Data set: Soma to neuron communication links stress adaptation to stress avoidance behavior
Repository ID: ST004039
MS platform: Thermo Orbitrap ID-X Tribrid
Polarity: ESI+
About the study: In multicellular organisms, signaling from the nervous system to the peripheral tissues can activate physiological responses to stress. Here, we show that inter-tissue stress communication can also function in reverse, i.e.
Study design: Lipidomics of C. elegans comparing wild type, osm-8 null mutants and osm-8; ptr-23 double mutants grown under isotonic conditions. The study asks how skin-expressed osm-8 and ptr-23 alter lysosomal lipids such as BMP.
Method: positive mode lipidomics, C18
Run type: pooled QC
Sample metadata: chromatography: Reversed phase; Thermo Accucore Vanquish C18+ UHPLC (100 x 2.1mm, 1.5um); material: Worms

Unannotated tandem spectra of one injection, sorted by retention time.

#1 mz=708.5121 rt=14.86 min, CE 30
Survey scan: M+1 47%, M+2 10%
80.9003(7)
439.2050(9)
495.2671(95)
496.2737(9)
551.3287(100)
552.3278(8)
607.3917(63)
608.4018(7)
663.4570(38)
683.1762(8)

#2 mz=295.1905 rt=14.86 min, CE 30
55.7335(82)
61.6278(91)
61.8151(82)
61.9933(81)
63.5988(79)
64.6892(86)
79.4091(85)
84.3531(85)
113.1605(100)
158.7457(86)
209.7620(94)

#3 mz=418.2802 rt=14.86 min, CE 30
62.7064(69)
88.1119(100)
100.3065(54)
117.6967(63)
132.1042(62)
168.5166(68)
251.5136(72)
272.2408(69)
349.5483(68)

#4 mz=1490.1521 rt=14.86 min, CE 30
169.1985(7)
184.0731(100)
392.6311(9)

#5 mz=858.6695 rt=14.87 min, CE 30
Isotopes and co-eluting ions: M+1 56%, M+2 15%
184.0732(100)
800.6160(8)

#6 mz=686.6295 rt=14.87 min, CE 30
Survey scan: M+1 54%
113.0590(92)
161.0271(92)
444.9187(100)
622.7338(96)

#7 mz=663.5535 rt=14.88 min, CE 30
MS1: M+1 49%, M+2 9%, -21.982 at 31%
383.1391(4)
439.2035(28)
495.2657(100)
495.3608(3)
496.2692(8)
551.3282(53)
552.3339(5)
603.5312(4)
607.3914(20)
663.5565(91)

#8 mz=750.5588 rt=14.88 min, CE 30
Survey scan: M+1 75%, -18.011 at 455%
88.1120(100)
99.0808(4)
120.9664(5)
164.0090(9)
184.0747(6)
203.1426(4)
203.1664(4)
392.2975(4)
540.2766(4)
587.5386(7)
609.5212(6)
707.4977(17)

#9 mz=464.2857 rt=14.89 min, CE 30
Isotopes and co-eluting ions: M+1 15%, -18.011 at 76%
50.0080(75)
193.0589(67)
241.2097(61)
301.2476(100)

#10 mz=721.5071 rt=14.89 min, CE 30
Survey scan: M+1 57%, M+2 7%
147.0267(81)
246.1174(75)
308.1335(72)
423.6732(71)
471.4079(86)
473.7482(82)
721.5012(100)

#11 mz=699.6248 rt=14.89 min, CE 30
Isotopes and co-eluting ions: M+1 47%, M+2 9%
100.0947(91)
121.3372(100)
172.3676(98)
301.6822(93)
363.7535(100)
392.5275(92)

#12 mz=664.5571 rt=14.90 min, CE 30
74.0646(5)
145.1824(5)
384.1441(6)
412.8450(5)
439.2040(16)
440.2072(15)
495.2694(42)
496.2690(100)
497.2715(7)
517.4818(5)
551.3298(14)
552.3317(58)
608.3996(20)
664.5627(83)

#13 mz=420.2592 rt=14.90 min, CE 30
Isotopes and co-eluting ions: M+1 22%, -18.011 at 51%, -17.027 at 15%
56.4455(85)
57.3148(82)
211.3534(100)

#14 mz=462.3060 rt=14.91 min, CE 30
88.1117(100)
128.0078(46)
142.0954(43)
372.7930(46)

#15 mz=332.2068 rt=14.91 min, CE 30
72.8330(53)
78.1711(56)
88.1120(100)
98.9031(46)
101.2209(53)
133.8285(54)
283.4981(55)

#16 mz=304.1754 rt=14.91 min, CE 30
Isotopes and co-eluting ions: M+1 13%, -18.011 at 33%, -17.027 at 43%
55.9888(88)
76.9890(85)
252.9623(100)

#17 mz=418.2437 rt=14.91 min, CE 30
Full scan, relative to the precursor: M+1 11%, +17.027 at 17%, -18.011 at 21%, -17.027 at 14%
59.0602(50)
88.1120(100)
99.0438(47)
140.1628(49)
206.7946(49)
366.3224(41)
384.3486(57)

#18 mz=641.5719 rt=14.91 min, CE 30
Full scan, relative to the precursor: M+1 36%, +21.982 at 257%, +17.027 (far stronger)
113.0598(100)
151.1177(49)
168.9230(44)
257.1099(42)

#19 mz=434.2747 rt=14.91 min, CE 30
59.0607(96)
88.1119(100)
130.9631(69)
305.7343(72)
331.2169(66)

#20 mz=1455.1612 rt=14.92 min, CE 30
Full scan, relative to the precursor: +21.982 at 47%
184.0729(100)
185.0769(18)
575.5266(15)
770.1727(16)
1127.1541(15)
1445.2209(15)

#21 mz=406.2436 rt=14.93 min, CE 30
69.0696(89)
88.1121(100)
97.1010(90)
104.0258(68)
285.8057(68)

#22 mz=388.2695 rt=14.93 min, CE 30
57.4966(22)
68.8761(20)
88.1117(100)
160.8309(21)

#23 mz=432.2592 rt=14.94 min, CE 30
88.1120(100)
97.0646(26)
148.9341(26)
256.0336(27)

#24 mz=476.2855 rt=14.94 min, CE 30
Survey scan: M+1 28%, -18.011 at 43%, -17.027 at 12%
59.0603(100)
102.1279(70)
111.5488(64)
142.1497(60)
190.5960(66)

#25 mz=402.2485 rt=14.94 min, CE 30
88.1125(100)
97.0648(45)
102.1277(67)
184.0332(51)
223.9816(50)

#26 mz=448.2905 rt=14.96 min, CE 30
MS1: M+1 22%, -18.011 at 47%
52.1306(20)
88.1119(100)
148.7988(20)
162.6698(20)
227.6151(21)
237.5814(20)
419.5693(18)

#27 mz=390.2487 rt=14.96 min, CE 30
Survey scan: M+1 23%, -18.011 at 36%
71.0854(13)
88.1121(8)
149.0234(100)
167.0348(8)

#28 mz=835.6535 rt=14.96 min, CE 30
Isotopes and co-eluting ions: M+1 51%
102.0548(71)
184.0733(12)
484.6600(5)
507.4086(5)
524.1855(5)
591.5718(100)
619.5666(7)

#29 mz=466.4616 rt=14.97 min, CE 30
86.8981(12)
88.1123(12)
329.8696(11)
330.0416(10)
466.4597(100)

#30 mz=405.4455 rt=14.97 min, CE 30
57.0699(88)
59.0603(69)
69.0699(50)
71.0855(75)
83.0852(67)
88.1120(39)
97.1010(85)
111.1166(100)
348.2051(34)

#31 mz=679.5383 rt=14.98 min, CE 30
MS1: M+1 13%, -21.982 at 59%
152.8844(24)
495.2645(93)
551.3279(100)
607.3928(65)
620.5206(33)
679.5375(95)

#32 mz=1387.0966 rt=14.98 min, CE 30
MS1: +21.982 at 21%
440.2013(22)
476.4059(20)
481.0440(21)
581.0514(20)
591.5369(100)
592.5381(60)

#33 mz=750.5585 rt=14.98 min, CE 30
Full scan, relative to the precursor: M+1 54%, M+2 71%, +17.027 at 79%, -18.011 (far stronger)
79.0675(4)
81.0699(3)
88.1119(100)
120.9663(12)
164.0081(16)
184.0736(4)
276.6914(4)
282.9707(3)
389.4422(4)
592.9553(4)
707.4990(15)

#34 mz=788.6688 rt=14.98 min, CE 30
184.0733(100)

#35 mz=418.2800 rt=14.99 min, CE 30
88.1120(85)
97.0644(100)
150.0115(71)
173.0793(61)
310.3731(70)
327.2117(79)

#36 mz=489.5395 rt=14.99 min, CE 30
57.0699(60)
59.0603(58)
69.0697(65)
71.0854(73)
83.0858(61)
85.1009(42)
88.1117(60)
97.0647(28)
97.1012(100)
111.1169(63)
125.1328(42)

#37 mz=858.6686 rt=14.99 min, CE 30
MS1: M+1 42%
109.1944(10)
116.2855(12)
131.9171(13)
184.0731(100)
265.4642(9)
526.8418(11)

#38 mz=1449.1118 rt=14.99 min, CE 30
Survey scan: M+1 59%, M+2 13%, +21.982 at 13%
154.8178(51)
184.0741(63)
575.5426(94)
576.5443(79)
591.5342(93)
592.5374(100)

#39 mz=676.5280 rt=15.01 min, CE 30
111.8997(10)
285.2409(100)
392.2955(19)
398.4405(12)
495.2644(18)
617.5143(62)

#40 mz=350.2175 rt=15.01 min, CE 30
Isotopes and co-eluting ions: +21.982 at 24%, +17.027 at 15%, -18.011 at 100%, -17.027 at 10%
94.0008(76)
187.9732(79)
190.9554(100)
283.7961(90)

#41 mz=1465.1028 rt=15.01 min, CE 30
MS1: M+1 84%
184.0735(12)
217.1268(7)
294.3687(6)
448.4312(8)
591.5346(100)
592.5399(69)
626.3916(7)
809.6458(15)
810.6476(10)

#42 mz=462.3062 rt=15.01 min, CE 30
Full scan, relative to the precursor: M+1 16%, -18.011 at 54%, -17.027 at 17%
88.1119(100)
96.0536(45)
103.0560(45)
146.9663(43)
210.0305(44)
243.9272(44)
402.4366(45)
418.6889(51)

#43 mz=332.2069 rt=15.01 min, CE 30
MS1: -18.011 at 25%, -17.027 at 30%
88.1122(100)
125.0644(70)
261.8471(69)
298.8301(73)

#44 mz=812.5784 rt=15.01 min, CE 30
86.0966(4)
120.9661(4)
184.0732(100)
222.0134(21)

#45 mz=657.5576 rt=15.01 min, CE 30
89.0598(85)
113.0599(75)
133.0854(100)
139.1487(58)
209.9245(60)
282.1437(65)
357.2129(56)

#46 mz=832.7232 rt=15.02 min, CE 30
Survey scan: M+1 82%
111.9782(31)
184.0738(100)
351.1638(32)
458.4492(40)

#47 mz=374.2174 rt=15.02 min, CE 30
88.1120(100)
147.9677(42)
169.8694(38)
297.2554(49)

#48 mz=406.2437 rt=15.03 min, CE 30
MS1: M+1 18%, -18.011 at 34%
88.1123(100)
102.5068(50)

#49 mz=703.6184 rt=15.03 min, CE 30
89.0596(18)
123.1177(15)
299.2578(24)
311.2609(27)
312.2612(25)
325.2741(45)
326.2779(42)
339.2896(80)
340.2933(100)
364.2617(30)
379.2813(15)
654.6124(17)

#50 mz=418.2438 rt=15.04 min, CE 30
59.0602(69)
88.1122(100)
114.1030(38)
217.0756(41)

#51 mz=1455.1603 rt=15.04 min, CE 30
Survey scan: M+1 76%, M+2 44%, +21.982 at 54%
236.8185(80)
267.3137(79)
339.2881(100)
832.5593(75)

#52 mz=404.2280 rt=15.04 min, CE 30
77.0369(42)
88.1121(100)
157.8514(34)
236.8586(40)
327.9395(42)

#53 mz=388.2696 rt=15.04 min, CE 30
53.1201(18)
69.7285(19)
78.7274(18)
88.1121(100)
347.7124(18)

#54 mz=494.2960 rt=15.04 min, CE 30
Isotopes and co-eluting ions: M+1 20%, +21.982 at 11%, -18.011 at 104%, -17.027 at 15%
67.3613(100)
115.0759(85)

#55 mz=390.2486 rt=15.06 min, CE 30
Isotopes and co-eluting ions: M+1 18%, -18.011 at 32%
57.0699(11)
101.0595(6)
149.0231(100)
167.0341(13)

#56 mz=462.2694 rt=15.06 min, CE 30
59.0603(69)
83.0344(52)
88.1118(100)
102.1277(88)
176.0409(54)
396.4616(62)

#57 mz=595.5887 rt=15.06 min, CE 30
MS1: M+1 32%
62.9728(98)
79.6143(88)
235.5895(85)
355.1866(93)
378.9324(100)

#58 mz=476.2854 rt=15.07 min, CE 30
65.9392(74)
74.0959(83)
78.8759(74)
84.0055(71)
90.0707(80)
97.0647(82)
161.9609(85)
214.1848(88)
459.4640(100)

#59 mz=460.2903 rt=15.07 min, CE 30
88.1119(95)
88.9252(43)
102.1274(52)
115.9704(42)
119.0854(50)
159.0659(99)
160.9877(48)
383.3145(100)
437.3426(45)

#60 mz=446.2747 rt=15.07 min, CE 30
67.1650(63)
88.1121(100)
100.9050(57)
106.2370(62)
110.8842(67)
165.4881(53)

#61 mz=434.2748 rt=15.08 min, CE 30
54.9424(41)
59.0604(63)
64.9159(51)
88.1122(100)
168.8701(56)

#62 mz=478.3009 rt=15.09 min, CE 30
59.0604(14)
75.0775(8)
88.1120(100)
154.8869(8)

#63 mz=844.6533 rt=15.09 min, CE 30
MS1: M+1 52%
95.0852(5)
97.1012(3)
170.0575(21)
184.0741(5)
216.1251(4)
300.8020(3)
352.2632(3)
617.5496(100)
618.5464(5)

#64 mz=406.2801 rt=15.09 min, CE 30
88.1119(100)
141.0907(82)
251.2787(92)
388.7363(69)

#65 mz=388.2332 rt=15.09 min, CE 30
88.1119(100)
109.6864(15)

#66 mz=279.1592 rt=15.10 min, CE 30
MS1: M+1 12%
149.0234(100)

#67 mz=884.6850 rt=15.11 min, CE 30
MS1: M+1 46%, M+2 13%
184.0732(100)
826.6339(7)

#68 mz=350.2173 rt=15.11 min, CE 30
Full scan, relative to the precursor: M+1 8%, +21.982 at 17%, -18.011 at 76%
50.8235(79)
69.1568(79)
72.7403(95)
95.9404(76)
119.4311(81)
296.4405(100)

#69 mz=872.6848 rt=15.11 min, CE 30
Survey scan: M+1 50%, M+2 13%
162.7183(3)
184.0732(100)
208.4517(3)
617.5526(16)
814.6300(8)

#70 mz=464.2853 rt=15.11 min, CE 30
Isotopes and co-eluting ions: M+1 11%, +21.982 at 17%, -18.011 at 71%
74.0965(100)
94.8396(64)
102.1277(86)
374.1654(60)

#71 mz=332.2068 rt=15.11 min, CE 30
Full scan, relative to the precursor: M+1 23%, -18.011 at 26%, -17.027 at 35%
52.7038(59)
88.1118(100)
123.0804(67)
133.4653(69)
169.0851(98)

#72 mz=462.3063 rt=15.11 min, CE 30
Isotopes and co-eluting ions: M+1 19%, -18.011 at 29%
59.0604(56)
88.0880(47)
88.1118(100)
102.1274(86)

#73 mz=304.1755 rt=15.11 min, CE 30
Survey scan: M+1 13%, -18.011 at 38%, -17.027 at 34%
70.3148(100)

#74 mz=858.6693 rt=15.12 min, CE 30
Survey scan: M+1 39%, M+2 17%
151.9822(9)
184.0730(100)
341.0057(8)
363.7770(8)
597.7051(9)
788.6415(7)
800.6122(9)

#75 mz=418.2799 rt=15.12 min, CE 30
88.1121(100)
96.9349(36)
238.0575(30)
414.9773(38)

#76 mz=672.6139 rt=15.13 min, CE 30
85.1010(57)
89.0595(34)
95.0488(33)
95.0853(41)
109.1014(40)
113.0600(100)
114.1249(33)
133.0856(71)
140.8526(30)
145.1454(40)
173.0804(59)
505.5428(46)

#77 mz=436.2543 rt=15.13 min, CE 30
71.0855(12)
126.0643(10)
149.0229(100)
167.0340(25)

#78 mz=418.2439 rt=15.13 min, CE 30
59.0602(38)
62.9319(31)
74.0969(39)
88.1120(100)
99.0442(42)
101.0130(34)
200.2574(33)
220.0052(35)
378.4211(39)

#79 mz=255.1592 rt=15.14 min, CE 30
67.2214(95)
226.7667(100)

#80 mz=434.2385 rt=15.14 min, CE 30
60.8921(38)
74.0959(43)
80.0671(37)
88.1120(100)
374.8159(36)

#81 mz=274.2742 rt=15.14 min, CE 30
111.0798(16)
159.0179(14)
193.1239(14)
239.1283(27)
274.2736(100)

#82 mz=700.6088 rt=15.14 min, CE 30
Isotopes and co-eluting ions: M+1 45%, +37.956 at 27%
184.0722(95)
409.3611(99)
498.2738(96)
598.4870(100)

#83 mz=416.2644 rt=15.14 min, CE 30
59.0604(54)
75.0861(41)
88.1120(100)
102.1278(52)

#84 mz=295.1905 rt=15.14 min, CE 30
65.6583(71)
123.0794(100)

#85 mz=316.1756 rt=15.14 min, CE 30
88.1122(100)
97.9524(90)
113.9933(84)

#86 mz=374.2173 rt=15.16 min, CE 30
88.0867(39)
88.1121(100)
98.1297(35)
99.0439(36)
102.1270(44)
277.9420(42)

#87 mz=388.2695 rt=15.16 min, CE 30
88.1121(100)
91.1140(16)
133.0364(19)
320.1394(20)

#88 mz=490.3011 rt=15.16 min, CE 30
59.0603(54)
83.8983(29)
88.1119(100)
97.1012(32)
102.1269(34)
148.0700(28)
419.0259(38)

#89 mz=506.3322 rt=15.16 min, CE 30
56.0622(33)
59.0602(31)
88.1121(100)
104.9826(33)
248.0228(33)

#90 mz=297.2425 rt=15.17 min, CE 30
53.9062(88)
104.9735(100)
111.0212(93)
129.8692(97)
252.8148(89)

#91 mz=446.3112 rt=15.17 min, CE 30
88.1119(100)
102.1276(27)
103.7452(21)
122.5261(21)
313.0301(22)
